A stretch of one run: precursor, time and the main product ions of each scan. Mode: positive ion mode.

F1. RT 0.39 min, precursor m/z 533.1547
#MZ	INTENSITY
97.0275	3
167.0259	2
173.0262	3
182.0333	19
191.0382	43
200.0441	35
201.0047	3
209.0434	2
213.0103	2
236.0548	2
239.0521	2
242.0526	3
251.0591	4
261.0275	10
263.0595	28
272.0653	41
273.0648	4
279.0362	12
281.0702	23
321.0475	19
323.0749	3
332.0837	9
344.0865	12
345.0838	2
353.0918	33
354.0891	3
362.0961	100
363.0545	4
363.1006	12
364.0904	2
381.0706	4

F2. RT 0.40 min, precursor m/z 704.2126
#MZ	INTENSITY
145.0495	4
163.0595	10
325.1118	4
353.0911	5
362.0962	29
365.1049	100
366.1092	6

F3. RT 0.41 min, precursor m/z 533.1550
#MZ	INTENSITY
97.0284	2
127.0366	3
152.0212	3
161.0271	2
170.0336	4
182.0334	20
191.0379	47
192.0416	3
200.0438	23
201.0078	2
209.0438	2
219.0184	3
242.0556	4
251.0580	4
254.0536	3
261.0273	13
263.0591	28
264.0671	6
272.0642	52
273.0309	2
273.0683	3
274.0623	2
279.0395	14
281.0707	25
293.0716	3
321.0488	19
323.0783	3
332.0814	3
333.0894	2
344.0868	18
353.0907	45
362.0970	100
363.0576	6
363.0963	5
364.0894	3
381.0694	6

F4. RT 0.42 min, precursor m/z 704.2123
#MZ	INTENSITY
145.0494	4
163.0598	12
272.0658	2
325.1119	4
353.0899	4
362.0963	29
363.0968	3
365.1050	100
366.1091	7

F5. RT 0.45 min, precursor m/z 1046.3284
#MZ	INTENSITY
163.0602	5
325.1130	6
326.1160	2
343.1243	5
362.0966	100
363.1003	8
364.0881	3
365.1051	20
533.1537	43
533.6562	17
534.1592	8
534.6614	2
535.1505	2

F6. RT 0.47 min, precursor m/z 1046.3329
#MZ	INTENSITY
163.0611	5
325.1114	7
343.1262	5
362.0967	100
363.0999	10
365.1042	21
366.1071	3
533.1530	38
533.6573	21
534.1577	4

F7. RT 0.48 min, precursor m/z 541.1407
#MZ	INTENSITY
97.0351	16
145.0463	8
163.0611	17
164.0066	8
174.9674	9
176.9680	7
190.0222	12
198.9701	16
199.9810	8
208.0255	10
216.9792	17
228.9757	10
234.9916	17
277.0004	100
278.0000	23
280.0495	12
290.9977	8
292.0550	8
295.0110	9
296.0155	17
301.0104	9
318.0134	8
319.0097	16
337.0158	22
352.0752	7
361.0124	8
361.0778	9
364.0832	7
365.1054	11
379.0305	59
380.0399	14
381.0335	9
397.0426	98
404.0827	7
405.2745	14
415.0577	8

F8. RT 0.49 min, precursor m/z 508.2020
#MZ	INTENSITY
103.0553	3
107.0507	2
120.0808	100
121.0848	7
127.0386	2
131.0471	7
149.0596	9
163.0610	5
166.0859	81
167.0886	7
365.1049	8

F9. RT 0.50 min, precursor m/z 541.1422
#MZ	INTENSITY
109.0263	6
127.0439	5
138.0573	6
145.0493	16
169.0104	7
174.9702	12
186.9718	5
227.9750	5
228.9830	9
232.9928	5
234.9930	7
271.0472	9
275.0082	9
275.9914	7
276.9985	100
278.0045	16
279.0000	6
280.0585	8
288.9960	13
289.0563	6
293.0026	7
294.0096	5
295.0125	14
301.0008	8
319.0162	9
337.0214	20
339.0211	12
362.0815	7
365.1150	6
377.0316	6
379.0283	21
397.0479	31
398.0453	10
399.0398	7
412.0898	5
499.0837	9

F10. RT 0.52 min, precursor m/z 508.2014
#MZ	INTENSITY
103.0577	3
120.0807	100
121.0830	7
127.0386	3
131.0491	5
149.0583	5
163.0615	2
166.0859	46
167.0879	4
365.1045	12

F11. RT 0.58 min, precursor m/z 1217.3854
#MZ	INTENSITY
163.0602	5
204.0932	3
325.1103	11
343.1239	6
344.1329	3
360.1531	5
362.0973	100
362.2145	2
363.1016	14
364.0848	2
365.1053	15
366.1091	4
369.0293	2
381.0778	5
387.0875	3
533.1534	81
533.6557	46
534.1572	16
534.6541	5
535.1504	3
535.6501	3
704.2123	15
704.7109	7
705.2039	4
707.2368	2
876.3026	6
877.3064	2

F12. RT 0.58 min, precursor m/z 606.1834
#MZ	INTENSITY
62.9189	7
115.0396	9
182.0318	20
191.0402	55
200.0430	14
207.0262	6
242.0541	6
263.0623	10
264.0622	35
266.0632	7
268.8664	9
272.0667	32
273.0611	7
281.0678	12
305.9959	6
319.0325	6
321.0472	10
326.0480	6
332.0886	7
353.0906	56
354.1010	6
362.0975	100
363.0966	31
364.0952	13
365.0986	13
366.1114	7
406.1288	7
426.1116	6
427.0970	7
435.1253	66
436.1333	6
437.1295	6
439.2086	7
439.4668	6
441.1185	7

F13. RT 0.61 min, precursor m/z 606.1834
#MZ	INTENSITY
129.0599	6
155.0249	6
158.9943	9
169.0086	7
191.0365	15
200.0444	16
255.0607	10
259.0431	9
261.0398	7
263.0599	10
264.0754	10
272.0703	29
273.0728	6
276.1462	12
279.0370	25
281.0692	10
324.0543	5
353.0948	17
359.0503	5
362.0993	100
363.1045	10
365.1036	8
366.1137	11
366.1716	7
381.0430	7
396.8415	6
397.1286	6
435.1254	43
437.1140	5
438.3968	6
469.1184	6
603.1418	7

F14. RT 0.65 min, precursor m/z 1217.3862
#MZ	INTENSITY
138.0555	2
163.0606	6
249.0298	2
321.0605	5
325.1127	2
343.1216	9
345.1248	3
361.1500	3
362.0941	95
362.1769	2
363.1031	5
364.0972	3
365.1056	23
367.1353	3
375.0134	2
435.1274	3
505.1822	3
526.2300	3
533.1553	100
533.6556	31
534.1603	8
534.6591	3
535.6606	5
704.2223	13
704.7150	7
705.2098	6
707.2146	2
709.2151	2
728.1778	2
729.1881	2
852.2529	3
876.3075	5

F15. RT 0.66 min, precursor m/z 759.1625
#MZ	INTENSITY
143.0082	7
163.0610	5
182.0362	7
233.1012	6
261.0263	23
279.0360	63
321.0492	73
322.0506	14
381.0689	10
384.9969	8
393.0775	9
408.0782	6
417.0452	43
420.0621	10
435.0635	40
437.0617	7
442.1003	7
467.7072	5
483.1046	100
484.1059	13
484.1884	6
484.9940	6
485.1042	9
543.1215	7
591.9632	5
603.1509	49
604.1383	11
604.1838	11
605.1422	5

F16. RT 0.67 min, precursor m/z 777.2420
#MZ	INTENSITY
135.0115	5
156.9509	5
163.0584	6
174.9725	5
225.0395	7
239.0042	5
255.0516	8
264.0655	7
267.0491	6
277.0046	20
277.9970	14
283.9788	8
319.0241	5
320.0230	5
337.0214	16
353.0822	15
362.0966	87
365.1063	16
371.9796	6
379.0302	7
382.0769	7
397.0430	20
398.0344	7
399.0440	12
416.0503	7
426.2945	5
433.0193	33
435.0119	20
435.1265	100
436.1367	11
437.1242	11
451.5547	5
483.1114	8
524.9904	6
619.1170	6

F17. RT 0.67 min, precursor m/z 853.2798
#MZ	INTENSITY
168.0638	2
204.0855	7
302.9970	2
313.0770	2
363.0961	2
365.1040	19
366.1474	4
367.1459	4
435.1299	3
495.0132	2
508.1523	3
511.1630	100
512.1697	20
513.1724	5
533.1608	2

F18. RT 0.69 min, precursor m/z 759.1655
#MZ	INTENSITY
163.0635	5
251.0557	6
261.0279	37
265.0736	6
275.0168	7
276.9953	13
279.0391	60
279.0910	6
280.0392	12
321.0501	76
339.0086	5
354.1074	6
362.0936	6
365.1030	12
393.0764	16
395.1632	5
409.0079	5
417.0529	32
418.0543	6
419.0417	8
420.0520	5
435.0551	52
435.1532	6
436.0549	15
437.0566	24
438.0646	8
455.5383	5
483.1061	100
484.1070	39
513.1052	6
587.5850	6
603.1403	64
604.1507	21
666.0829	6
711.1865	6
723.1810	12

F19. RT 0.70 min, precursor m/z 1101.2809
#MZ	INTENSITY
163.0837	4
261.0293	6
321.0490	15
343.1260	6
365.1031	11
366.1052	5
381.0867	7
393.0695	5
417.0433	16
419.0384	9
435.0588	46
435.1246	8
437.0667	6
452.1018	6
481.0828	5
483.1000	46
494.0775	4
528.1106	5
530.5657	5
543.1142	6
543.1445	6
583.0835	6
603.1423	100
604.1461	21
605.1374	7
642.1003	4
663.1656	6
704.2556	4
723.1878	17
724.2119	6
725.1857	8
759.1644	82
760.1611	13
760.2809	4
761.1683	26
838.1787	5

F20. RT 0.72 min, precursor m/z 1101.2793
#MZ	INTENSITY
321.0420	8
362.0880	5
365.1102	27
366.1008	9
393.0784	5
417.0501	17
418.0505	9
435.0565	21
437.0491	10
441.0815	5
470.0556	4
483.0987	37
486.1061	5
500.0231	5
504.1008	5
522.5889	5
568.1143	6
575.0461	5
587.0782	6
603.1424	100
604.1445	33
605.1548	7
626.0693	5
663.1699	10
664.1777	5
671.0163	6
671.1102	5
690.0079	4
723.1964	16
724.1926	7
759.1606	45
760.1708	12
761.1580	19

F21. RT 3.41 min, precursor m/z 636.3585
#MZ	INTENSITY
110.0720	37
180.1127	15
181.0964	26
183.1487	56
205.1186	43
207.0876	14
208.1073	45
209.0929	31
211.1441	30
252.1082	43
294.1829	53
322.1760	37
334.1870	23
363.2091	34
363.7084	25
365.2167	16
379.1745	28
392.2289	43
393.2109	41
394.2186	14
415.2549	21
420.2300	100
420.7261	41
448.2288	46
449.2308	18
468.7537	31
511.3022	16
511.7985	15
519.2666	16
525.2950	17
545.2820	15
560.3597	16
588.3485	49
589.3490	14
627.3504	22
627.8479	15

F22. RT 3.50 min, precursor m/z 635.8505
#MZ	INTENSITY
84.0821	11
115.0895	26
116.0891	19
129.1039	33
136.0740	15
169.1327	72
170.1333	18
183.1487	16
185.1653	33
197.1295	30
198.1254	25
199.1061	46
204.1333	17
213.1587	23
217.1384	24
226.1171	100
226.1533	25
227.1025	58
228.1013	32
230.1516	23
243.1348	13
261.0886	40
305.1799	21
340.1855	31
341.1898	22
363.2144	13
375.1683	14
393.2189	12
422.2375	19
452.2121	21
468.2429	15
471.2274	18
519.2947	12
540.3246	13
565.2962	14
604.8273	16

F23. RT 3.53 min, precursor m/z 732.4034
#MZ	INTENSITY
102.0556	11
115.0853	16
129.1008	24
155.1205	8
169.1322	46
183.1491	12
185.1633	62
197.1269	18
198.1240	32
199.1049	22
199.1270	9
211.1427	9
213.1588	24
226.1190	100
226.1524	16
227.1013	75
228.1072	8
245.1330	13
261.0895	8
312.1915	8
340.1884	27
452.2146	9
462.2463	15
532.3038	9
565.2960	11
590.3458	12
600.2717	19
630.0860	20
630.3352	25
630.5779	19
630.8295	12
679.1125	9
679.6081	12
691.3897	20
692.3947	13
699.3322	8

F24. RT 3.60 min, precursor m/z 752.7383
#MZ	INTENSITY
129.0521	8
129.1021	14
136.0775	19
157.0646	13
169.1341	41
180.1136	9
181.0941	9
183.1497	26
197.1279	13
198.1245	16
199.1061	14
211.1427	100
226.1212	57
226.1511	11
227.1021	48
233.0977	10
245.1318	9
283.1288	40
310.2133	33
340.1864	22
374.1800	10
381.2106	12
422.2343	11
425.2906	8
452.2089	9
481.3114	8
535.3246	14
537.3135	9
600.2700	19
602.0370	11
649.3325	9
650.3405	10
671.3373	17
696.3430	8
740.4319	30
752.7296	21

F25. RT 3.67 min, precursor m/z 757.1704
#MZ	INTENSITY
115.0862	19
116.0697	24
136.0735	10
169.1327	65
170.1376	11
171.1462	31
183.1526	9
185.1619	19
197.1291	18
198.1248	43
199.1084	20
199.1432	50
201.1253	12
211.1443	9
213.1604	10
226.1172	100
226.1544	26
227.1024	49
245.1281	9
261.0919	15
297.1914	9
310.2126	15
340.1868	20
341.1833	8
374.1759	21
428.2314	10
452.2424	9
462.2477	9
471.2251	9
600.2631	12
601.2756	14
654.5790	8
660.3442	10
679.3567	14
707.6424	18
708.1285	9

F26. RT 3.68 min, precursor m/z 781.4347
#MZ	INTENSITY
115.0855	17
129.1017	8
136.0733	11
169.1335	42
170.1481	7
171.1483	54
185.1649	8
197.1275	20
198.1255	20
199.1057	18
199.1442	100
200.1443	15
211.1451	27
213.1573	11
226.1180	76
226.1518	16
227.1023	56
228.1032	9
310.2133	21
312.2271	16
340.1868	26
409.2844	10
452.2098	7
600.2706	21
654.3487	10
654.6113	12
654.8364	9
687.4053	10
688.3870	8
699.3355	8
703.3851	14
703.8788	12
731.6536	11
731.9020	14
732.1584	16
732.4021	17

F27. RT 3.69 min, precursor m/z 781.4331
#MZ	INTENSITY
115.0876	11
129.1028	13
169.1329	41
170.1390	6
171.1490	56
185.1626	7
197.1287	23
198.1240	23
199.1433	100
200.1472	7
209.0904	7
211.1418	15
213.1574	7
217.1349	10
226.1185	59
226.1577	14
227.1027	44
297.1875	8
310.2140	8
312.2281	10
340.1867	26
374.1692	6
423.2235	7
451.2136	7
452.2186	6
453.2156	7
540.3098	5
559.3077	7
600.2699	14
601.2738	5
654.5981	10
714.7004	8
731.9018	16
732.1476	10
732.3969	6
740.4202	7

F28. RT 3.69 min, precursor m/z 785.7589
#MZ	INTENSITY
115.0846	10
129.1039	21
136.0759	25
169.1335	60
170.1360	11
171.1481	29
185.1639	56
186.1714	9
197.1273	30
198.1244	28
199.1154	21
199.1448	24
200.1072	13
213.1623	20
226.1193	100
226.1569	18
227.1040	33
228.1018	12
283.1289	13
284.1326	13
296.1986	9
310.2072	22
340.1829	40
341.1939	12
360.1566	10
600.2724	18
601.2798	9
649.3362	30
649.6621	22
650.0082	10
714.7081	19
715.0463	28
715.7188	17
716.0460	13
732.4141	11
740.4301	13

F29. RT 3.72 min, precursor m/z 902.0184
#MZ	INTENSITY
86.0955	13
183.1499	26
184.1539	6
211.1430	45
226.1179	20
227.1265	9
243.1442	5
296.2228	6
324.2292	13
354.1771	27
355.1870	6
356.1952	8
453.2443	28
454.2487	12
524.3102	7
525.3198	5
552.3173	23
553.3219	6
667.3838	7
668.3837	7
677.4088	11
682.3599	9
682.8838	8
739.9047	9
740.4152	19
740.9717	5
777.4763	5
796.4698	6
812.4379	8
843.9804	22
844.4855	23
845.0026	13
845.4763	6
857.8303	6
875.5458	7
902.0195	100

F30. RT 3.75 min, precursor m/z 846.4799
#MZ	INTENSITY
159.1123	26
183.1492	15
198.1252	15
226.1177	100
227.1224	14
228.1343	19
233.1270	16
261.1198	21
337.1465	15
354.1779	70
355.1803	16
380.7420	18
437.2869	24
453.2438	57
454.2479	13
464.2592	22
465.2639	16
549.8474	19
552.3122	30
613.8654	20
614.3711	23
648.4450	16
663.4079	17
663.9030	18
664.3987	19
667.3875	17
668.3798	16
682.3790	14
756.4421	19
756.9526	40
757.4632	20
784.4410	23
805.9736	15
806.4852	15
812.4389	27
830.4481	14

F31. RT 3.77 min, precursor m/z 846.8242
#MZ	INTENSITY
159.1149	22
183.1474	17
226.1192	100
226.1535	31
227.1222	29
233.1289	16
243.1457	24
354.1800	96
355.1770	16
380.7389	22
407.2194	16
437.2812	17
438.3068	24
453.2518	19
464.7565	17
485.8058	16
552.3163	16
558.3431	16
613.8670	23
614.3533	14
649.4452	16
663.4070	28
663.8984	23
667.3906	34
682.3719	16
706.9144	14
707.4094	16
712.9251	20
756.4404	16
757.4442	16
784.4519	15
805.9843	20
806.4859	18
812.4374	47
813.4634	20
831.4632	14

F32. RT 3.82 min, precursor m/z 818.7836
#MZ	INTENSITY
115.0845	12
136.0752	20
137.0801	6
143.1555	9
169.1335	19
171.1489	52
184.1501	8
197.1272	18
198.1230	12
199.1432	100
200.1449	11
211.1435	18
226.1181	67
226.1606	8
227.1017	20
244.1293	7
283.1260	15
298.1459	6
310.2090	9
312.2226	11
340.1846	25
354.1868	8
374.1857	6
522.2970	6
554.2968	6
600.3038	9
622.0231	7
649.3439	12
649.6727	14
714.7028	14
715.0337	12
740.4354	11
752.3962	18
752.7306	8
753.0688	13
753.4005	12

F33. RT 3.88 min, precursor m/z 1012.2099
#MZ	INTENSITY
132.0753	30
136.0714	20
169.1341	41
183.1451	34
226.0818	35
230.1158	23
243.1071	100
280.1689	35
282.1773	22
372.1519	74
426.2314	33
448.2335	28
456.2819	30
485.2343	64
522.7947	46
523.2927	32
523.7975	22
567.2863	23
578.3163	21
644.8380	35
645.3284	31
682.8952	20
701.3718	42
711.3983	32
735.4009	35
735.9163	43
763.4109	64
764.4128	28
782.9143	19
783.4133	44
817.4392	31
826.4495	27
834.4407	38
939.5126	33
995.5251	38
996.0488	20

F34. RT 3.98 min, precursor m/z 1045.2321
#MZ	INTENSITY
169.1320	29
197.1299	43
243.1095	100
252.1068	27
280.1663	75
282.1799	39
298.1758	62
355.1209	26
372.1513	96
415.2531	34
426.2387	66
464.2241	30
468.2061	34
485.2357	68
529.2979	29
572.3344	29
572.8307	30
577.3102	42
598.3241	40
599.3127	26
644.8394	43
687.3810	37
691.3491	27
701.3817	41
729.4072	53
782.9023	28
783.4080	64
784.9361	63
785.9387	29
825.4482	37
831.9351	34
862.4748	90
863.4763	53
986.5271	26
995.5295	45
996.0277	28

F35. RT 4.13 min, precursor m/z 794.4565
#MZ	INTENSITY
84.0830	10
185.1320	13
198.1282	16
226.1185	37
226.1570	16
227.1562	10
233.1231	10
243.1459	25
310.2102	10
330.6745	11
337.1529	12
337.1907	9
354.1730	26
383.2079	17
384.2078	10
400.2332	24
425.2609	11
436.2492	12
438.3055	14
453.2508	15
484.2510	10
505.3106	11
531.9689	9
598.3180	11
606.3251	11
622.0305	9
643.3214	10
648.4440	26
660.3496	100
661.3486	37
663.3962	12
730.0634	10
759.4235	28
760.4114	13
761.4241	10
784.4573	12

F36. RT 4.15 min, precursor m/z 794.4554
#MZ	INTENSITY
115.0853	13
136.0739	18
175.1174	15
183.1471	18
198.1213	14
226.1168	80
226.1575	19
243.1422	28
261.1195	12
282.1816	14
323.1690	32
337.1474	14
341.2496	12
354.1743	31
355.1784	14
383.2046	16
384.2043	12
400.2280	24
436.2540	14
451.2664	12
453.2535	13
507.2972	15
552.3137	14
606.3351	15
606.8340	21
643.3535	13
648.4622	18
660.3442	100
661.3503	57
662.3572	20
663.4180	16
728.4157	13
731.4000	17
759.4148	23
760.4202	19
784.9448	21

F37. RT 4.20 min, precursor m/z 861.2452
#MZ	INTENSITY
116.0691	19
157.1333	22
183.1487	12
185.1279	21
198.1234	15
226.1180	98
226.1548	32
227.1236	18
233.1303	24
243.1449	34
261.1230	17
323.1714	40
326.1849	12
354.1770	100
355.1790	23
408.2264	12
436.2379	13
453.2515	29
454.2435	14
464.2566	22
513.7898	15
533.3094	13
535.2933	22
552.3173	15
648.4504	24
663.4073	16
667.3975	38
668.3903	17
713.3717	14
727.9169	12
744.4244	14
784.4438	41
784.9598	14
785.4507	17
812.4370	46
813.4447	22

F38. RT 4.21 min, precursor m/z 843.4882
#MZ	INTENSITY
169.1339	11
183.1486	32
198.1263	18
211.1494	20
226.1189	100
226.1549	35
227.1182	16
228.1350	16
233.1269	10
243.1437	26
323.1714	22
326.1800	12
334.1989	10
354.1779	86
355.1816	17
365.1922	11
406.7371	12
436.2490	27
437.2957	10
451.2655	12
453.2446	22
484.2518	12
533.3084	10
535.3505	10
565.3100	12
622.0245	11
648.4459	12
667.3948	22
668.4015	10
748.7628	11
749.1105	17
784.4658	14
784.9459	10
785.4470	11
812.4379	24
813.4681	10

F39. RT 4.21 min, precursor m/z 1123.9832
#MZ	INTENSITY
183.1490	25
198.1187	9
211.1441	28
226.1201	26
226.1537	10
227.1175	6
227.1620	6
323.1758	18
325.1841	6
325.2173	13
436.2558	33
453.2446	10
566.3145	8
646.3911	6
667.3786	17
715.9911	6
783.9301	6
784.9609	8
824.4966	7
832.4815	6
833.4603	8
840.9912	12
841.4955	6
874.5359	6
905.4828	9
927.5068	23
928.4971	8
947.0618	9
991.5385	6
1054.2767	7
1085.6007	6
1085.9576	8
1086.2909	30
1086.6819	7
1086.9543	12
1123.9807	100

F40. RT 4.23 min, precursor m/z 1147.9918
#MZ	INTENSITY
157.1352	21
185.1353	15
226.1209	25
226.1547	44
282.1875	12
323.1707	41
324.1736	14
438.3019	8
453.2407	12
466.2412	8
565.3124	8
583.3231	8
663.4169	11
667.3716	8
719.3943	8
728.4095	8
739.9283	12
784.4548	13
784.9548	10
889.5176	9
890.0237	11
905.4950	18
906.4865	11
927.5060	24
928.5170	18
1026.5598	9
1085.9523	53
1086.2806	100
1086.4928	10
1086.6224	72
1086.9598	68
1087.2892	36
1087.6144	14
1130.6548	8
1131.5955	8
1147.9952	77

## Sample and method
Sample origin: Homo sapiens
Instrument: maXis
Material: breast milk
Clinical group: healthy
Method: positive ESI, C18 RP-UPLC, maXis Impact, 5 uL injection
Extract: methanol-water (4:1)
Tags: breast milk, GNPS, SEED CMI
